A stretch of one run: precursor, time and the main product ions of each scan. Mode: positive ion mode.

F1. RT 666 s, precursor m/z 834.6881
data:
- [158.9677, 12]
- [184.0763, 7]
- [226.9516, 65]
- [227.9571, 6]
- [294.9285, 5]
- [362.9297, 16]
- [363.9344, 4]
- [430.9122, 21]
- [472.8050, 5]
- [495.2839, 4]
- [630.2426, 4]
- [647.4716, 5]
- [649.4696, 4]
- [649.5358, 9]
- [832.7776, 4]
- [834.6791, 100]

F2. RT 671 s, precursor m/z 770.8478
data:
- [158.9653, 31]
- [184.0378, 3]
- [184.0713, 11]
- [200.9529, 4]
- [226.9525, 100]
- [227.9448, 6]
- [294.9384, 11]
- [296.9740, 3]
- [362.9196, 10]
- [364.9602, 3]
- [430.9117, 3]
- [451.2695, 3]
- [495.2756, 3]
- [563.2485, 3]
- [768.5821, 3]

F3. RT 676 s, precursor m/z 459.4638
data:
- [111.0557, 2]
- [120.9791, 2]
- [132.9828, 2]
- [135.0913, 2]
- [158.9652, 4]
- [184.9740, 4]
- [253.9588, 2]
- [262.2405, 2]
- [277.2656, 10]
- [278.2567, 2]
- [305.2895, 5]
- [308.0096, 2]
- [318.2933, 2]
- [444.4085, 2]
- [444.4481, 2]
- [459.4630, 100]

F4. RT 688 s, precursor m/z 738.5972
data:
- [134.9940, 5]
- [158.9656, 13]
- [226.9559, 19]
- [264.2614, 6]
- [265.9753, 4]
- [294.9412, 4]
- [368.9493, 4]
- [670.5026, 6]
- [670.6066, 100]
- [671.4419, 5]
- [671.5164, 6]
- [671.6086, 24]
- [672.5589, 5]
- [672.6226, 9]
- [674.6091, 8]
- [681.4904, 4]

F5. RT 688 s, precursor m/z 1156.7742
data:
- [158.9691, 6]
- [226.9472, 28]
- [270.9243, 11]
- [270.9682, 12]
- [294.9285, 7]
- [336.9201, 6]
- [362.8829, 6]
- [404.9258, 6]
- [430.9158, 7]
- [472.8771, 6]
- [474.9595, 8]
- [542.9354, 7]
- [547.2649, 5]
- [610.8610, 5]
- [780.5504, 6]
- [1154.7354, 8]
- [1156.7727, 100]

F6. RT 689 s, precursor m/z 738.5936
data:
- [135.0044, 4]
- [148.9648, 5]
- [158.9685, 5]
- [226.9494, 24]
- [247.2324, 5]
- [308.3047, 4]
- [309.3079, 5]
- [329.2422, 6]
- [380.9575, 5]
- [449.2479, 5]
- [451.2343, 5]
- [467.2185, 5]
- [604.2249, 5]
- [670.5078, 13]
- [670.6124, 100]
- [671.4589, 8]
- [671.6167, 70]
- [672.6072, 15]
- [673.5946, 6]
- [674.6276, 5]
- [735.5155, 6]

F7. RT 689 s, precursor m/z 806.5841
data:
- [146.9702, 7]
- [146.9907, 5]
- [158.9671, 12]
- [184.0746, 13]
- [226.9467, 25]
- [270.9757, 6]
- [521.2660, 7]
- [597.4753, 7]
- [621.4228, 5]
- [621.4969, 7]
- [623.4822, 6]
- [625.5044, 8]
- [670.3918, 6]
- [670.4799, 11]
- [670.6183, 100]
- [671.4848, 9]
- [671.5302, 9]
- [671.6112, 63]
- [672.5688, 12]
- [672.6129, 11]
- [673.6204, 6]
- [675.6053, 6]
- [745.5160, 6]
- [804.5004, 6]

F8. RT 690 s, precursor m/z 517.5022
data:
- [107.9689, 5]
- [158.9660, 5]
- [176.0693, 10]
- [204.1795, 4]
- [226.9518, 8]
- [282.9505, 4]
- [317.2808, 8]
- [335.2761, 4]
- [449.2416, 5]
- [450.2416, 5]
- [451.2570, 54]
- [452.2592, 8]
- [499.4974, 100]
- [500.4074, 9]
- [500.4995, 33]
- [501.4230, 5]

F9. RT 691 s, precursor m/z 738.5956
data:
- [148.9588, 5]
- [158.9557, 4]
- [226.9321, 9]
- [226.9546, 22]
- [271.9746, 4]
- [307.3022, 4]
- [451.2463, 7]
- [670.4290, 9]
- [670.5079, 19]
- [670.6081, 100]
- [671.6106, 52]
- [672.6027, 10]

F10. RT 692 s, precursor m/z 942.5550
data:
- [158.9683, 46]
- [226.9517, 100]
- [227.9603, 5]
- [250.1448, 4]
- [258.0352, 4]
- [270.9818, 4]
- [271.9253, 4]
- [294.9370, 7]
- [362.9242, 5]
- [430.9088, 8]
- [447.8879, 5]
- [614.5055, 5]
- [623.5078, 5]
- [670.6169, 12]
- [671.5751, 5]
- [671.6298, 5]

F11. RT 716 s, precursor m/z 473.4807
data:
- [133.9752, 1]
- [134.0221, 3]
- [135.0037, 16]
- [165.1421, 1]
- [202.9944, 1]
- [262.2424, 2]
- [263.2456, 2]
- [269.0856, 1]
- [277.2593, 9]
- [278.2223, 2]
- [278.2496, 2]
- [279.2690, 1]
- [291.2615, 1]
- [319.3044, 3]
- [417.4289, 1]
- [429.2715, 1]
- [435.1056, 1]
- [458.4148, 2]
- [473.4799, 100]

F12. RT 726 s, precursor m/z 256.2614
data:
- [149.1146, 4]
- [256.2634, 100]

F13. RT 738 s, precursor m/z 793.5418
data:
- [146.9832, 17]
- [158.9654, 5]
- [164.9849, 3]
- [184.0233, 3]
- [184.0745, 46]
- [185.0794, 5]
- [195.0061, 2]
- [200.9471, 4]
- [226.9509, 8]
- [310.9280, 2]
- [336.9146, 3]
- [451.2419, 3]
- [472.8989, 2]
- [502.4961, 4]
- [520.5113, 4]
- [542.4850, 92]
- [543.3917, 4]
- [543.4886, 31]
- [544.4921, 8]
- [666.2713, 2]
- [666.4795, 100]
- [667.4816, 44]
- [668.4839, 8]
- [725.3884, 3]
- [725.5540, 72]
- [726.5559, 31]
- [727.4947, 3]
- [727.5600, 7]
- [728.5539, 2]
- [734.5316, 2]

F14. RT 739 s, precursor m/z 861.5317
data:
- [146.9830, 21]
- [158.9668, 5]
- [184.0746, 8]
- [200.9532, 5]
- [206.0537, 4]
- [207.9965, 16]
- [226.9505, 29]
- [285.9861, 4]
- [304.0087, 4]
- [378.9110, 5]
- [382.3353, 3]
- [431.9051, 4]
- [442.8677, 3]
- [451.2535, 3]
- [481.2356, 3]
- [498.9017, 3]
- [504.8755, 3]
- [542.3172, 3]
- [542.4120, 6]
- [542.4875, 62]
- [543.4933, 27]
- [544.5024, 5]
- [666.3282, 3]
- [666.4825, 100]
- [667.4900, 29]
- [668.4613, 11]
- [713.3495, 3]
- [725.3760, 3]
- [725.4285, 4]
- [725.5538, 63]
- [726.5640, 27]
- [727.4402, 3]
- [727.5438, 7]
- [780.5287, 5]
- [799.4843, 3]
- [802.5508, 3]

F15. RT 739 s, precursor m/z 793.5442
data:
- [146.9833, 35]
- [147.9879, 3]
- [158.9681, 4]
- [184.0260, 3]
- [184.0736, 90]
- [185.0755, 3]
- [200.9509, 3]
- [226.9555, 9]
- [260.8779, 3]
- [336.9175, 3]
- [362.9207, 3]
- [502.4875, 3]
- [520.5141, 3]
- [542.3315, 3]
- [542.4059, 15]
- [542.4859, 77]
- [543.4982, 33]
- [544.5015, 9]
- [605.5464, 3]
- [606.5571, 4]
- [607.4939, 3]
- [666.3751, 10]
- [666.4789, 100]
- [667.3364, 5]
- [667.4865, 41]
- [668.4945, 10]
- [669.4825, 3]
- [725.3825, 3]
- [725.4546, 8]
- [725.5571, 54]
- [726.4672, 4]
- [726.5627, 34]
- [727.4636, 4]
- [727.5634, 7]
- [728.5403, 3]
- [731.5020, 6]

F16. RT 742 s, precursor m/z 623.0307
data:
- [125.9963, 5]
- [212.9210, 6]
- [245.9338, 7]
- [247.9424, 5]
- [248.9801, 5]
- [287.9441, 5]
- [288.9192, 5]
- [289.9416, 13]
- [291.9349, 6]
- [331.9531, 11]
- [333.9460, 7]
- [351.9520, 9]
- [353.9520, 8]
- [371.9672, 5]
- [391.9687, 9]
- [393.8935, 4]
- [393.9626, 27]
- [395.9642, 5]
- [411.9634, 5]
- [413.8921, 4]
- [413.9761, 23]
- [415.9702, 21]
- [455.9899, 15]
- [457.9740, 6]
- [475.9286, 5]
- [475.9940, 22]
- [477.8984, 4]
- [477.9817, 38]
- [478.9861, 9]
- [493.9716, 4]
- [539.8922, 8]
- [540.0015, 100]
- [541.0143, 10]
- [558.0166, 39]
- [559.0269, 6]
- [623.0296, 100]

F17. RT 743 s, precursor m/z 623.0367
data:
- [182.9737, 4]
- [243.9444, 5]
- [247.9352, 5]
- [269.8957, 4]
- [269.9345, 9]
- [287.9463, 5]
- [288.9263, 4]
- [289.9410, 11]
- [290.9269, 12]
- [291.9410, 7]
- [311.9433, 5]
- [329.9569, 5]
- [331.9270, 6]
- [331.9560, 18]
- [333.9546, 8]
- [349.9429, 5]
- [351.9623, 11]
- [354.9468, 6]
- [373.9686, 5]
- [391.9756, 8]
- [393.9656, 24]
- [395.9558, 7]
- [413.9687, 16]
- [414.9633, 5]
- [415.9672, 16]
- [416.9673, 4]
- [455.9780, 21]
- [457.9882, 5]
- [475.9916, 24]
- [477.9871, 45]
- [478.9793, 6]
- [539.8565, 5]
- [540.0039, 100]
- [541.0092, 16]
- [558.0119, 28]
- [559.0164, 4]

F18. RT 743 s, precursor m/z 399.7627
data:
- [104.1076, 5]
- [107.0930, 6]
- [115.9663, 6]
- [116.9753, 4]
- [117.9598, 3]
- [125.0011, 3]
- [133.9741, 10]
- [135.1200, 4]
- [151.9862, 4]
- [172.0355, 3]
- [184.0727, 100]
- [185.0707, 6]
- [186.0802, 3]
- [211.0732, 3]
- [212.0592, 3]
- [214.9337, 6]
- [229.9885, 3]
- [234.0508, 3]
- [237.9964, 3]
- [239.9958, 4]
- [255.9521, 3]
- [256.0032, 52]
- [257.0022, 6]
- [258.0133, 4]
- [262.2580, 4]
- [264.2684, 17]
- [265.2707, 4]
- [274.0174, 21]
- [275.9983, 4]
- [290.2715, 4]
- [296.0590, 4]
- [328.2040, 4]
- [337.1967, 5]
- [338.2113, 4]
- [355.2061, 6]
- [379.2610, 3]

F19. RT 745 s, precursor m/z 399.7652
data:
- [104.1128, 11]
- [116.9753, 5]
- [117.9617, 4]
- [133.9740, 23]
- [137.1227, 4]
- [148.9714, 6]
- [151.9852, 10]
- [157.0187, 4]
- [181.0176, 5]
- [184.0752, 96]
- [185.0577, 7]
- [214.9403, 14]
- [229.9880, 6]
- [232.9574, 5]
- [237.9960, 10]
- [256.0023, 100]
- [257.0009, 10]
- [264.2652, 26]
- [265.1452, 4]
- [272.0038, 4]
- [274.0109, 25]
- [275.0273, 5]
- [297.0065, 5]
- [328.1773, 5]
- [331.2137, 6]
- [337.2053, 29]
- [338.2086, 9]
- [357.2336, 5]
- [370.2223, 6]
- [370.2473, 5]
- [393.9660, 9]
- [397.9614, 4]

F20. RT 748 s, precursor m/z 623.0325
data:
- [245.9311, 3]
- [247.9308, 3]
- [269.9408, 4]
- [287.9476, 7]
- [289.9438, 8]
- [290.9248, 4]
- [291.9370, 5]
- [311.9441, 5]
- [329.9583, 4]
- [331.9521, 12]
- [333.9485, 7]
- [351.9567, 9]
- [352.9467, 6]
- [353.9508, 6]
- [371.9660, 3]
- [373.9612, 5]
- [391.9783, 4]
- [393.9690, 27]
- [395.9684, 3]
- [411.9776, 5]
- [413.9749, 11]
- [414.9721, 4]
- [415.9713, 11]
- [455.9864, 18]
- [457.9818, 9]
- [475.9953, 22]
- [477.9897, 38]
- [478.9820, 4]
- [494.0056, 3]
- [540.0038, 100]
- [541.0061, 11]
- [558.0170, 34]
- [559.0180, 3]
- [623.0322, 94]

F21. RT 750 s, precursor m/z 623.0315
data:
- [125.9882, 3]
- [204.9822, 4]
- [206.9726, 4]
- [245.9368, 4]
- [247.9374, 3]
- [274.9300, 4]
- [289.9396, 7]
- [290.9241, 4]
- [291.9406, 5]
- [329.9565, 5]
- [331.9515, 13]
- [351.9611, 9]
- [353.9562, 6]
- [373.9678, 6]
- [391.9728, 4]
- [393.9716, 27]
- [395.9662, 5]
- [413.9799, 17]
- [415.9747, 15]
- [455.9888, 20]
- [457.9862, 7]
- [475.9957, 22]
- [477.9854, 38]
- [478.9996, 5]
- [540.0023, 96]
- [541.0089, 15]
- [558.0182, 38]
- [623.0333, 100]

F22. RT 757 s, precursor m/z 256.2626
data:
- [102.0931, 4]
- [134.0694, 4]
- [144.1477, 4]
- [150.9911, 4]
- [169.9263, 4]
- [226.8959, 7]
- [256.2644, 100]

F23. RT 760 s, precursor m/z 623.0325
data:
- [125.9904, 3]
- [204.9751, 3]
- [245.9373, 4]
- [247.9330, 4]
- [269.9389, 4]
- [287.9434, 3]
- [288.9369, 3]
- [289.9430, 9]
- [290.9243, 5]
- [291.9406, 4]
- [311.9486, 4]
- [329.9557, 5]
- [331.9524, 12]
- [333.9445, 4]
- [351.9624, 8]
- [352.9454, 4]
- [353.9527, 4]
- [371.9703, 4]
- [373.9618, 6]
- [391.9667, 3]
- [393.9708, 20]
- [395.9637, 5]
- [413.9741, 17]
- [415.9742, 14]
- [416.9609, 4]
- [455.9875, 21]
- [457.9818, 6]
- [475.9911, 21]
- [477.9903, 38]
- [478.9775, 5]
- [540.0060, 100]
- [541.0097, 14]
- [558.0165, 31]
- [559.0175, 4]
- [623.0312, 98]

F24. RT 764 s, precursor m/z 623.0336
data:
- [125.9933, 4]
- [204.9757, 4]
- [245.9382, 4]
- [269.9397, 5]
- [287.9500, 6]
- [289.9433, 8]
- [290.9214, 4]
- [291.9383, 4]
- [309.9549, 5]
- [329.9550, 3]
- [331.9544, 10]
- [351.9582, 11]
- [352.9459, 5]
- [353.9541, 6]
- [373.9567, 4]
- [393.9676, 19]
- [395.9663, 6]
- [413.9762, 15]
- [415.9709, 16]
- [416.9555, 4]
- [455.9881, 20]
- [457.9833, 7]
- [475.9923, 21]
- [477.9893, 39]
- [478.9836, 7]
- [494.0017, 3]
- [540.0057, 100]
- [541.0123, 11]
- [558.0196, 33]
- [559.0292, 4]
- [623.0318, 86]

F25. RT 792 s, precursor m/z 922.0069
data:
- [301.1441, 6]
- [302.1423, 8]
- [693.9855, 6]
- [789.9988, 6]
- [922.0157, 100]

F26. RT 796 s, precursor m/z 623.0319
data:
- [125.9939, 3]
- [245.9361, 3]
- [269.9384, 4]
- [274.9344, 3]
- [287.9458, 6]
- [289.9454, 8]
- [291.9381, 4]
- [311.9474, 3]
- [329.9622, 4]
- [331.9538, 13]
- [333.9479, 5]
- [351.9574, 8]
- [352.9463, 3]
- [353.9519, 6]
- [373.9640, 7]
- [391.9747, 5]
- [393.9696, 24]
- [395.9684, 4]
- [413.9770, 18]
- [415.9726, 15]
- [416.9569, 4]
- [455.9873, 20]
- [457.9829, 8]
- [475.9930, 22]
- [477.9891, 42]
- [478.9878, 6]
- [540.0054, 100]
- [541.0108, 16]
- [558.0175, 34]
- [559.0217, 5]
- [623.0317, 100]

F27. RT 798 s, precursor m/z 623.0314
data:
- [125.9949, 5]
- [204.9751, 4]
- [245.9391, 4]
- [269.9366, 5]
- [287.9468, 6]
- [289.9425, 9]
- [290.9287, 5]
- [291.9412, 4]
- [329.9577, 4]
- [331.9551, 14]
- [333.9485, 4]
- [351.9597, 9]
- [353.9520, 5]
- [373.9677, 4]
- [393.9670, 23]
- [395.9631, 5]
- [413.9753, 15]
- [415.9706, 16]
- [416.9603, 4]
- [455.9846, 26]
- [457.9823, 8]
- [475.9933, 27]
- [477.9895, 40]
- [478.9894, 6]
- [540.0074, 100]
- [541.0070, 12]
- [558.0166, 34]
- [559.0189, 4]
- [623.0316, 87]

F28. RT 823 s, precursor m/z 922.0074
data:
- [105.9635, 7]
- [213.9849, 5]
- [374.9533, 6]
- [677.9719, 9]
- [738.9510, 5]
- [922.0198, 100]

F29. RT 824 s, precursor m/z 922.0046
data:
- [623.2098, 62]
- [789.9983, 100]

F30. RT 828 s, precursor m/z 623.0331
data:
- [204.9746, 4]
- [247.9330, 4]
- [269.9323, 4]
- [274.9326, 3]
- [287.9473, 4]
- [289.9399, 7]
- [290.9247, 4]
- [291.9413, 7]
- [309.9499, 4]
- [311.9512, 3]
- [329.9562, 5]
- [331.9517, 15]
- [333.9420, 4]
- [349.9656, 3]
- [351.9608, 8]
- [353.9509, 5]
- [354.9413, 4]
- [373.9640, 5]
- [391.9808, 4]
- [393.9694, 20]
- [395.9647, 4]
- [413.9749, 13]
- [415.9740, 14]
- [416.9636, 3]
- [455.9864, 20]
- [457.9811, 7]
- [475.9926, 20]
- [477.9897, 41]
- [478.9832, 6]
- [540.0046, 100]
- [541.0045, 12]
- [558.0174, 32]
- [559.0181, 3]
- [623.0314, 91]

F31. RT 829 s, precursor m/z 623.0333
data:
- [125.9943, 5]
- [245.9387, 3]
- [269.9362, 5]
- [287.9512, 5]
- [289.9457, 7]
- [290.9275, 5]
- [291.9363, 5]
- [309.9487, 3]
- [311.9481, 3]
- [329.9593, 4]
- [331.9539, 13]
- [333.9556, 5]
- [351.9584, 9]
- [352.9441, 3]
- [353.9564, 5]
- [373.9649, 4]
- [393.9697, 25]
- [395.9602, 5]
- [413.9752, 13]
- [415.9702, 15]
- [416.9605, 3]
- [455.9875, 20]
- [457.9845, 5]
- [475.9960, 26]
- [477.9889, 41]
- [478.9880, 5]
- [540.0055, 100]
- [541.0052, 10]
- [542.0039, 3]
- [558.0167, 35]
- [559.0217, 3]
- [623.0314, 93]

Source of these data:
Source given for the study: animalia
Instrument: maXis
Preparation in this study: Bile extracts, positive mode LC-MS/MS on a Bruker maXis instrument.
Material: bile
Method: positive mode LC-MS/MS, maXis
Title: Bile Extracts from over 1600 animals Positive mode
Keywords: Bile Acids, Animals, Bile Salts
